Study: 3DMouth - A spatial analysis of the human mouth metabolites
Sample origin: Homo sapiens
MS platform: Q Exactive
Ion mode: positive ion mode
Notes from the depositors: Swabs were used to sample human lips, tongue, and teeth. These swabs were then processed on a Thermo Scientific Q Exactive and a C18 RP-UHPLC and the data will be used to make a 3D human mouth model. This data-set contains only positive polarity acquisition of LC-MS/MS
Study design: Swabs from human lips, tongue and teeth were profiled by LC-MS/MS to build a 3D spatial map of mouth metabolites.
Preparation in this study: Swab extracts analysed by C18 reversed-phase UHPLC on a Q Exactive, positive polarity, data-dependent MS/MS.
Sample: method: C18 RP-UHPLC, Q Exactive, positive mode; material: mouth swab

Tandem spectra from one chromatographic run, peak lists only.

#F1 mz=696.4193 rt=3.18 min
235.099;9 | 191.073;21 | 165.058;7 | 147.101;32 | 147.047;39
121.032;6 | 117.091;7 | 103.076;100 | 95.016;16 | 89.060;8

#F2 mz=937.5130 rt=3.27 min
937.510;26 | 217.107;5 | 173.081;8 | 159.121;8 | 158.117;100
155.070;30 | 114.092;38 | 111.044;5

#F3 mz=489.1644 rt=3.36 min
489.165;88 | 362.120;7 | 361.117;37 | 291.075;12 | 273.064;38
255.054;7 | 252.083;10 | 251.080;100 | 181.038;9 | 163.028;26

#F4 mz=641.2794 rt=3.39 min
641.279;100 | 520.198;5 | 519.195;18 | 494.220;1 | 493.215;4
431.151;1 | 407.176;1 | 345.151;3 | 337.128;1 | 293.142;1

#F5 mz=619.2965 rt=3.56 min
259.107;28 | 255.134;22 | 251.102;27 | 233.128;21 | 217.107;46
193.097;25 | 173.081;25 | 155.070;38 | 149.071;89 | 123.092;100

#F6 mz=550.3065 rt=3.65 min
265.092;6 | 221.066;11 | 196.054;4 | 195.050;32 | 183.050;11
169.035;9 | 147.101;29 | 147.047;6 | 104.079;5 | 103.076;100

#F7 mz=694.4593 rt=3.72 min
219.076;10 | 148.105;4 | 147.102;44 | 133.086;6 | 117.091;4
104.079;6 | 103.076;100 | 89.060;10

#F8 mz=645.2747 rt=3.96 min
365.170;57 | 323.113;25 | 259.107;46 | 219.076;98 | 217.107;78
193.097;62 | 173.081;45 | 155.070;100 | 149.071;97 | 111.044;29

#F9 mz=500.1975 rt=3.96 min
268.083;100 | 221.081;15 | 220.079;24 | 219.110;11 | 219.076;44
218.110;12 | 217.107;14 | 173.081;11 | 156.073;12 | 155.070;21

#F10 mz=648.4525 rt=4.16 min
217.107;32 | 173.081;24 | 156.074;6 | 155.070;100 | 147.101;14
133.086;13 | 111.044;13 | 103.076;35 | 89.060;18 | 83.050;7

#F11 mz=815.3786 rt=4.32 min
433.206;26 | 365.170;24 | 259.107;35 | 217.107;53 | 213.102;14
193.097;30 | 173.081;54 | 155.070;100 | 149.071;23 | 111.044;19

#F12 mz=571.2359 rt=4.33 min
571.236;100 | 455.188;1 | 173.081;1 | 155.070;3 | 141.113;13
140.070;2 | 133.088;1 | 112.087;1 | 103.076;2 | 89.061;1

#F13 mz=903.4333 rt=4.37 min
649.306;13 | 433.206;21 | 365.170;18 | 259.107;28 | 217.107;39
193.097;24 | 173.081;30 | 155.070;100 | 149.071;21 | 111.044;17

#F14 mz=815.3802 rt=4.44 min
433.206;25 | 389.180;11 | 365.170;28 | 259.107;40 | 217.107;51
193.097;27 | 173.081;53 | 155.070;100 | 149.071;21 | 111.044;22

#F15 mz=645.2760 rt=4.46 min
365.170;45 | 259.108;23 | 219.076;78 | 217.107;48 | 193.097;47
173.081;33 | 155.070;100 | 149.071;61 | 111.044;26 | 107.071;18

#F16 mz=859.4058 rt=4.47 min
433.207;16 | 365.170;15 | 259.107;27 | 217.107;42 | 193.097;29
175.086;19 | 173.081;46 | 155.070;100 | 149.071;15 | 111.044;18

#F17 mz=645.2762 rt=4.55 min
365.170;49 | 281.113;18 | 259.108;22 | 219.076;70 | 217.107;49
193.097;46 | 173.081;29 | 155.070;100 | 149.071;58 | 111.044;24

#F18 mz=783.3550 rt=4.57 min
783.352;25 | 617.280;45 | 401.180;35 | 259.107;22 | 217.107;50
173.081;65 | 155.070;100 | 149.071;21 | 129.055;25 | 111.044;52

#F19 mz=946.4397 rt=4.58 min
433.207;18 | 408.176;17 | 219.076;22 | 217.107;43 | 192.077;18
173.081;28 | 155.070;100 | 149.071;29 | 128.071;22 | 111.044;21

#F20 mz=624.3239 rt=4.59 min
433.206;41 | 329.159;16 | 261.133;14 | 225.043;30 | 217.107;44
173.081;31 | 155.070;92 | 113.060;100 | 111.044;16 | 103.076;34

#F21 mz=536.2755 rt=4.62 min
536.283;24 | 463.195;13 | 363.106;25 | 227.022;13 | 226.043;21
225.043;100 | 217.107;12 | 155.070;31 | 147.101;17 | 103.076;42

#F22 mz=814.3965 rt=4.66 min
798.372;18 | 797.369;32 | 303.134;11 | 259.107;41 | 217.107;30
193.097;15 | 173.081;33 | 156.073;12 | 155.070;100 | 111.044;19

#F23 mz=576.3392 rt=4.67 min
442.216;6 | 441.213;19 | 360.138;13 | 359.135;49 | 315.145;5
168.085;9 | 167.081;100 | 149.071;16 | 123.092;15 | 83.086;6

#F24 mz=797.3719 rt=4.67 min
797.370;16 | 303.134;10 | 259.108;38 | 231.113;10 | 217.107;26
193.097;14 | 173.081;31 | 156.074;14 | 155.070;100 | 111.044;18

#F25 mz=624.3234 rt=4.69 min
227.025;13 | 226.043;20 | 225.043;100 | 217.110;15 | 173.081;16
155.070;38 | 147.102;29 | 113.060;26 | 103.076;86 | 89.061;14

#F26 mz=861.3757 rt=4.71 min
861.373;32 | 365.170;30 | 259.107;37 | 219.076;43 | 217.107;43
193.097;35 | 173.081;32 | 155.070;100 | 149.071;42 | 111.044;21

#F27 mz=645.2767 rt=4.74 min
365.170;55 | 323.113;26 | 259.107;42 | 219.076;97 | 217.107;93
193.097;57 | 173.081;49 | 155.070;100 | 149.071;77 | 111.044;33

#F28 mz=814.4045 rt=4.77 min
649.305;10 | 433.206;31 | 303.143;13 | 261.133;10 | 217.107;42
173.081;26 | 156.074;9 | 155.070;100 | 111.044;15 | 87.045;49

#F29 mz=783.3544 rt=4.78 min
401.180;48 | 365.170;31 | 259.107;46 | 217.107;47 | 193.097;27
185.081;24 | 173.081;63 | 155.070;100 | 129.055;24 | 111.044;50

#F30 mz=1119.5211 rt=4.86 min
649.307;10 | 433.206;18 | 365.170;14 | 259.107;27 | 217.107;32
193.097;19 | 173.081;29 | 155.070;100 | 149.071;12 | 111.044;16

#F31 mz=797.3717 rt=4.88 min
797.369;18 | 303.134;17 | 259.107;63 | 231.113;19 | 217.107;23
193.097;18 | 173.081;24 | 155.070;100 | 149.071;10 | 111.044;20

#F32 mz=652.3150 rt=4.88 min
652.314;12 | 219.112;10 | 218.110;16 | 217.107;25 | 174.084;12
173.081;23 | 157.075;20 | 156.073;47 | 155.070;100 | 111.044;19

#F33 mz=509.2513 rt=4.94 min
509.257;100 | 301.161;3 | 257.135;1

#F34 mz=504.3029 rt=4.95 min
251.113;9 | 207.087;13 | 191.073;4 | 181.071;6 | 159.101;3
147.101;26 | 147.047;6 | 115.076;3 | 104.079;6 | 103.076;100

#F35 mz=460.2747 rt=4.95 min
251.112;6 | 208.087;3 | 207.086;18 | 181.071;8 | 147.101;35
147.047;6 | 135.047;6 | 109.032;3 | 104.079;6 | 103.076;100

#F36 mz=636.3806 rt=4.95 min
251.112;5 | 207.087;5 | 191.073;6 | 147.101;27 | 147.047;14
115.076;4 | 104.079;5 | 103.076;100 | 95.016;4 | 89.060;4

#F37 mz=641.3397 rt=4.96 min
641.335;100 | 433.242;2 | 217.107;1 | 155.070;1 | 103.076;1

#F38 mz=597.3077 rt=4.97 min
597.309;100 | 389.215;2 | 345.190;1 | 217.107;1 | 173.083;1
155.070;2 | 111.044;1 | 103.076;1

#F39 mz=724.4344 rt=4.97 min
344.130;5 | 207.087;6 | 191.073;6 | 155.070;8 | 147.101;28
147.047;11 | 117.091;5 | 104.079;5 | 103.076;100 | 89.060;7

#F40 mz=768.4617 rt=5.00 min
445.674;6 | 445.172;14 | 217.107;7 | 173.081;7 | 155.070;25
147.101;31 | 147.047;11 | 104.079;6 | 103.076;100 | 89.060;9

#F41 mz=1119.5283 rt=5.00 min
649.306;8 | 433.206;17 | 365.170;16 | 259.107;31 | 217.107;31
193.097;19 | 173.081;28 | 155.070;100 | 149.071;11 | 111.044;17

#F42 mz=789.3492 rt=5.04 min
789.350;100 | 229.111;1 | 217.110;2 | 173.081;3 | 155.070;6
141.113;12 | 129.056;1 | 112.088;2 | 111.044;2 | 103.077;1

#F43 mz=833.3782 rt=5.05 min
833.377;94 | 433.206;14 | 389.180;9 | 229.107;14 | 217.107;36
173.081;42 | 155.070;100 | 129.055;18 | 111.044;41 | 83.050;10

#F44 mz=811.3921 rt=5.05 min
649.305;7 | 433.206;21 | 317.159;10 | 261.133;7 | 217.107;34
173.081;24 | 156.074;9 | 155.070;100 | 111.044;13 | 101.060;51

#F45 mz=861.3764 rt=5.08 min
433.206;15 | 365.170;31 | 259.107;30 | 219.076;42 | 217.107;33
193.097;30 | 173.081;26 | 155.070;100 | 149.071;34 | 111.044;21

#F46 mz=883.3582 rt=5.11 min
883.357;100 | 736.296;1 | 735.292;3 | 709.313;3 | 561.251;2
433.205;2 | 217.107;4 | 173.081;4 | 155.070;11 | 111.044;2

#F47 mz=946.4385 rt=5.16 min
929.411;9 | 649.306;9 | 433.206;19 | 261.133;9 | 219.076;43
217.107;40 | 173.081;30 | 156.073;8 | 155.070;100 | 111.044;17

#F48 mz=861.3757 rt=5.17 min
433.206;17 | 365.170;31 | 259.107;35 | 219.076;43 | 217.107;36
193.097;30 | 173.081;28 | 155.070;100 | 149.071;37 | 111.044;24

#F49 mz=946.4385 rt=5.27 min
929.412;13 | 649.306;13 | 433.207;26 | 261.133;9 | 219.076;41
217.107;43 | 173.081;29 | 156.074;9 | 155.070;100 | 111.044;17

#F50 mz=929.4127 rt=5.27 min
649.307;7 | 433.207;19 | 261.133;7 | 219.076;37 | 217.107;37
173.081;30 | 156.076;8 | 155.070;100 | 129.055;7 | 111.044;17

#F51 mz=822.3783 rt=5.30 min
467.203;19 | 339.154;33 | 281.113;31 | 233.092;62 | 219.076;98
217.107;95 | 173.081;52 | 155.072;100 | 111.044;37 | 107.071;25

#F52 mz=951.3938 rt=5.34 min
951.393;100 | 908.403;1 | 907.404;2 | 777.347;1 | 759.347;1
473.197;1 | 155.070;1

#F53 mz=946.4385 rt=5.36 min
649.305;10 | 433.206;21 | 281.113;9 | 261.133;9 | 219.076;46
217.107;40 | 173.081;30 | 156.073;9 | 155.070;100 | 111.044;19

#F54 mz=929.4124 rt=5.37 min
649.306;9 | 433.206;20 | 325.139;10 | 261.133;9 | 219.076;46
217.107;41 | 173.081;31 | 156.074;9 | 155.070;100 | 111.044;17

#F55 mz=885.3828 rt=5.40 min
885.384;7 | 433.207;11 | 389.180;11 | 261.133;8 | 219.076;37
217.107;35 | 173.081;33 | 156.073;12 | 155.070;100 | 111.044;15

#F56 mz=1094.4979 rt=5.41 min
1077.474;14 | 365.170;19 | 259.107;31 | 219.076;34 | 217.107;32
193.097;24 | 173.081;29 | 155.070;100 | 149.071;30 | 111.044;19

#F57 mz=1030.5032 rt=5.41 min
1014.472;15 | 1013.469;22 | 303.133;17 | 259.107;51 | 231.112;13
217.107;24 | 193.097;15 | 173.081;25 | 155.070;100 | 111.044;18

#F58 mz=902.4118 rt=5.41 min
885.384;12 | 433.207;18 | 389.180;14 | 261.133;10 | 219.076;37
217.107;44 | 173.081;36 | 156.073;8 | 155.070;100 | 111.044;16

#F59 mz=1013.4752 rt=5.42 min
1013.469;11 | 361.117;11 | 303.134;14 | 259.107;44 | 231.113;14
217.107;22 | 193.097;16 | 173.081;24 | 155.070;100 | 111.044;19

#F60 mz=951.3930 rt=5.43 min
951.392;100 | 866.408;6 | 865.404;11 | 361.116;7 | 273.064;7
251.080;14 | 217.107;17 | 173.081;16 | 155.070;65 | 111.044;8

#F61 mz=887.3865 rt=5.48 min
887.388;100

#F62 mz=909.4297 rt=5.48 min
909.431;5 | 433.207;7 | 389.180;6 | 261.133;6 | 217.107;23
173.081;25 | 156.074;8 | 155.070;100 | 111.044;16 | 83.050;7

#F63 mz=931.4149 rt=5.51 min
931.413;100 | 433.214;1 | 220.083;1 | 219.076;2 | 218.114;1
217.107;2 | 173.081;2 | 156.076;2 | 155.070;6 | 111.045;1

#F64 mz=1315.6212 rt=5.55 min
649.305;9 | 452.681;11 | 452.180;35 | 433.206;14 | 389.180;10
217.107;29 | 173.081;32 | 156.074;7 | 155.070;100 | 111.044;15

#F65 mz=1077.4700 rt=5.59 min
433.206;12 | 365.170;23 | 259.107;31 | 219.076;33 | 217.107;31
193.097;25 | 173.081;26 | 155.070;100 | 149.071;29 | 111.044;20

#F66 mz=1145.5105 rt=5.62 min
649.306;7 | 433.206;14 | 261.133;7 | 219.076;34 | 217.107;32
173.081;27 | 156.073;8 | 155.070;100 | 111.044;17 | 83.050;7

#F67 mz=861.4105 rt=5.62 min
861.408;100 | 271.323;2 | 270.315;10 | 259.107;1 | 219.077;1
217.110;2 | 173.081;2 | 155.070;7 | 149.073;1 | 111.045;2

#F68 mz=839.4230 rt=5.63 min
433.207;19 | 389.180;8 | 261.133;7 | 217.107;36 | 173.081;31
156.074;10 | 155.070;100 | 129.091;33 | 129.055;6 | 111.044;14

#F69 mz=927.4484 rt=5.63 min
649.306;6 | 433.206;17 | 389.180;9 | 261.133;9 | 217.107;36
173.081;30 | 156.073;9 | 155.070;100 | 129.055;6 | 111.044;15

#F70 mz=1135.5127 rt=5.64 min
1135.513;100 | 901.402;1 | 831.365;1 | 759.335;1 | 689.300;2
615.261;1 | 473.199;1 | 271.318;2 | 270.315;7 | 155.070;2

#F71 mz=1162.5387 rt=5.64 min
649.306;9 | 433.206;17 | 389.180;7 | 261.133;8 | 219.076;37
217.107;35 | 173.081;29 | 156.073;8 | 155.070;100 | 111.044;16

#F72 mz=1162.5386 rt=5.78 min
649.306;8 | 433.206;16 | 389.180;7 | 261.133;8 | 219.076;37
217.107;35 | 173.081;28 | 156.073;8 | 155.070;100 | 111.044;17

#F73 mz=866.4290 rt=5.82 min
849.411;13 | 433.206;7 | 389.180;9 | 217.107;29 | 173.081;37
156.073;12 | 155.070;100 | 129.055;8 | 111.044;19 | 83.050;7

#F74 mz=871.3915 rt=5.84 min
871.392;100 | 433.206;4 | 217.107;11 | 173.081;10 | 156.073;3
155.070;31 | 149.071;4 | 129.055;3 | 111.044;7 | 103.076;6

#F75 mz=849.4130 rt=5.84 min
849.412;9 | 433.207;8 | 389.180;11 | 217.107;31 | 173.081;45
156.074;8 | 155.070;100 | 129.055;11 | 111.044;22 | 83.050;8

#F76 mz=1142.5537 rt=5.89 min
1125.531;6 | 433.207;6 | 389.180;6 | 261.133;5 | 217.107;24
173.081;26 | 156.074;8 | 155.070;100 | 111.044;15 | 83.050;6

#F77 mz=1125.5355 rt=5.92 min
433.207;8 | 389.180;6 | 261.133;6 | 217.107;25 | 173.081;25
156.074;8 | 155.070;100 | 129.055;5 | 111.044;14 | 83.050;7

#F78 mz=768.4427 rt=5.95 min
251.058;4 | 225.043;17 | 217.110;7 | 173.081;6 | 155.072;19
147.101;27 | 147.049;4 | 111.044;5 | 104.079;5 | 103.076;100

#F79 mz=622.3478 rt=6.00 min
237.079;7 | 225.042;10 | 221.066;10 | 195.050;29 | 183.050;9
169.034;7 | 155.070;12 | 147.101;28 | 103.076;100 | 89.060;6

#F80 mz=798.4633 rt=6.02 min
429.269;17 | 398.215;20 | 397.212;73 | 219.076;17 | 177.112;9
155.070;21 | 147.101;36 | 133.086;31 | 103.076;100 | 89.060;42

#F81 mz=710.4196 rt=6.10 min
398.215;24 | 397.212;85 | 341.216;50 | 219.076;19 | 177.112;12
155.070;31 | 147.101;39 | 133.086;38 | 103.076;100 | 89.060;46

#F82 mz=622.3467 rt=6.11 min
285.009;6 | 253.164;8 | 237.079;13 | 225.043;6 | 155.070;13
147.101;28 | 147.047;11 | 133.086;6 | 103.076;100 | 89.060;9

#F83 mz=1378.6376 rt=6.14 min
649.306;7 | 433.206;13 | 389.180;7 | 261.133;7 | 219.076;33
217.107;32 | 173.081;26 | 156.073;7 | 155.070;100 | 111.044;16

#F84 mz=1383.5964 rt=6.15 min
1383.594;100 | 1339.593;1 | 689.304;1 | 473.202;2 | 219.078;3
217.109;2 | 173.082;3 | 156.075;3 | 155.070;8 | 111.045;2

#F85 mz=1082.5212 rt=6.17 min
1065.510;5 | 433.207;7 | 389.180;8 | 217.107;28 | 173.081;30
156.074;11 | 155.070;100 | 129.055;7 | 111.044;17 | 83.050;7

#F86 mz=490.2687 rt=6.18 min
255.090;9 | 238.080;4 | 237.079;16 | 183.050;4 | 179.073;3
147.102;21 | 147.047;3 | 104.079;6 | 103.076;100 | 89.060;4

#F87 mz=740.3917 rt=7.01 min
311.098;5 | 299.061;6 | 225.043;7 | 195.053;10 | 155.070;11
147.101;24 | 147.047;11 | 103.076;100 | 95.016;6 | 89.060;8

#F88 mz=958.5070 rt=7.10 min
303.020;8 | 299.043;8 | 298.046;29 | 297.046;100 | 285.009;24
283.030;25 | 155.070;10 | 147.101;23 | 103.076;98 | 89.060;9

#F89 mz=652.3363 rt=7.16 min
311.098;9 | 225.043;7 | 184.073;13 | 147.101;26 | 147.049;7
133.088;5 | 104.079;5 | 103.076;100 | 95.017;5 | 89.061;9

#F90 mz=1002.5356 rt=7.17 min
303.019;8 | 301.041;9 | 298.046;26 | 297.046;91 | 285.009;26
283.030;22 | 155.070;8 | 147.101;21 | 103.076;100 | 89.060;11

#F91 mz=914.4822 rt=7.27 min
303.018;6 | 299.043;7 | 298.046;27 | 297.046;100 | 285.009;21
283.030;22 | 155.070;8 | 147.101;19 | 103.076;93 | 89.060;10

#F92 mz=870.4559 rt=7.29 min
299.043;8 | 298.046;29 | 297.046;100 | 285.009;20 | 283.030;22
155.070;24 | 147.101;17 | 133.086;7 | 103.076;86 | 89.060;13

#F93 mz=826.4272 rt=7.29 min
299.043;8 | 298.046;27 | 297.046;91 | 285.009;14 | 283.030;18
155.070;8 | 147.102;20 | 133.086;7 | 103.076;100 | 89.060;11

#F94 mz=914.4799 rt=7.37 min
299.042;6 | 298.046;19 | 297.045;84 | 285.009;15 | 283.030;15
155.070;9 | 147.101;21 | 147.047;6 | 103.076;100 | 89.060;11

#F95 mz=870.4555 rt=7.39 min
299.043;8 | 298.046;26 | 297.046;100 | 285.009;17 | 283.030;18
173.081;7 | 155.070;28 | 147.101;20 | 103.076;99 | 89.060;8

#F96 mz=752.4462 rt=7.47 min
752.445;9 | 240.095;6 | 239.095;28 | 147.101;28 | 147.047;9
133.086;7 | 104.079;5 | 103.076;100 | 91.058;5 | 89.060;12

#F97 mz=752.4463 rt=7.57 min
752.445;9 | 240.095;7 | 239.095;27 | 207.087;5 | 147.101;31
147.047;10 | 133.086;7 | 104.079;5 | 103.076;100 | 89.060;12

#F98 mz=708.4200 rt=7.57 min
708.419;9 | 240.095;7 | 239.095;32 | 221.084;5 | 207.087;6
147.101;25 | 147.047;10 | 104.079;5 | 103.076;100 | 89.060;10

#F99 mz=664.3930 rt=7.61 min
664.393;10 | 251.112;6 | 240.095;6 | 239.095;28 | 207.087;6
147.101;25 | 147.047;11 | 104.079;5 | 103.076;100 | 89.060;8

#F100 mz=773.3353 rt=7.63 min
773.340;100 | 303.057;5 | 302.059;4 | 301.059;3 | 155.070;3
147.101;5 | 133.088;2 | 103.076;23 | 91.058;2 | 89.060;3

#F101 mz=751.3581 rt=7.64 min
301.059;9 | 300.062;28 | 299.061;100 | 283.029;5 | 281.050;6
239.095;16 | 147.101;17 | 133.086;11 | 103.076;64 | 89.060;16

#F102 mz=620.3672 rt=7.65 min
620.367;7 | 251.113;8 | 240.095;6 | 239.095;24 | 207.087;9
181.071;6 | 147.101;26 | 147.047;10 | 103.076;100 | 89.060;7

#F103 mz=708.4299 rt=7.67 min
301.059;31 | 300.062;45 | 299.061;51 | 240.095;6 | 239.095;29
147.101;25 | 147.047;8 | 133.086;10 | 103.076;100 | 89.060;19

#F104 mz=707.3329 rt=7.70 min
301.059;9 | 300.062;28 | 299.061;100 | 283.029;6 | 281.050;6
239.095;18 | 147.101;13 | 133.086;7 | 103.076;56 | 89.060;12

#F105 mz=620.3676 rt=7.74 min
620.367;9 | 251.113;9 | 240.095;6 | 239.095;22 | 207.087;10
147.101;30 | 147.047;10 | 104.079;6 | 103.076;100 | 89.060;6

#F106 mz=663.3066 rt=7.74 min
301.059;11 | 300.062;31 | 299.061;100 | 283.029;6 | 281.050;6
239.095;21 | 147.101;14 | 133.086;7 | 103.076;58 | 89.060;13

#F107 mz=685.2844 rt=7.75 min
685.288;100 | 303.063;5 | 302.060;3 | 301.059;3 | 147.101;4
147.049;1 | 133.088;2 | 103.076;17 | 91.058;2 | 89.060;4

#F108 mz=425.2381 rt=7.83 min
207.087;13 | 182.074;3 | 181.071;21 | 167.055;7 | 163.060;5
147.101;13 | 104.080;4 | 103.076;100

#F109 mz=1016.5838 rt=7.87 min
251.113;6 | 225.043;8 | 207.087;10 | 191.073;3 | 181.071;6
147.101;27 | 147.047;5 | 104.079;4 | 103.076;100 | 89.061;3

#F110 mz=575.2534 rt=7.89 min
309.278;10 | 301.059;13 | 300.062;31 | 299.061;100 | 283.029;8
239.095;22 | 147.101;10 | 133.086;8 | 103.076;45 | 89.060;13

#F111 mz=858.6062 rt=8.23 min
458.345;13 | 457.342;42 | 429.269;13 | 413.323;5 | 177.115;9
147.101;31 | 133.086;27 | 104.079;6 | 103.076;100 | 89.060;33

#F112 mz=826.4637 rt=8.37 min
826.464;7 | 226.043;5 | 225.043;28 | 147.101;28 | 147.047;8
133.086;6 | 104.079;5 | 103.076;100 | 91.058;6 | 89.060;10

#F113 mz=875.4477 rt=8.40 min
875.446;100 | 225.043;3 | 147.102;17 | 147.047;6 | 133.086;5
104.079;4 | 103.076;76 | 95.016;5 | 91.058;3 | 89.060;9

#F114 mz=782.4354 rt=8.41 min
782.438;5 | 226.043;5 | 225.043;27 | 147.102;25 | 147.047;10
133.086;7 | 104.079;5 | 103.076;100 | 91.058;7 | 89.060;11

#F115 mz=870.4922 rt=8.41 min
870.490;5 | 309.278;17 | 225.043;31 | 193.097;5 | 147.101;27
147.047;8 | 133.086;10 | 103.076;100 | 91.058;11 | 89.060;17

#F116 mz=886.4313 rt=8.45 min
373.080;18 | 357.068;11 | 356.070;35 | 355.070;100 | 286.010;11
285.009;49 | 147.101;21 | 103.076;75 | 91.058;51 | 89.060;15

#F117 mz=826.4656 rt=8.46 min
826.465;8 | 226.043;6 | 225.043;30 | 147.102;26 | 147.047;9
133.086;6 | 104.079;5 | 103.076;100 | 91.058;9 | 89.060;12

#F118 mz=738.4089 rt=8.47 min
738.412;7 | 237.079;7 | 226.043;5 | 225.043;26 | 147.101;25
147.047;11 | 104.079;5 | 103.076;100 | 91.058;5 | 89.060;7
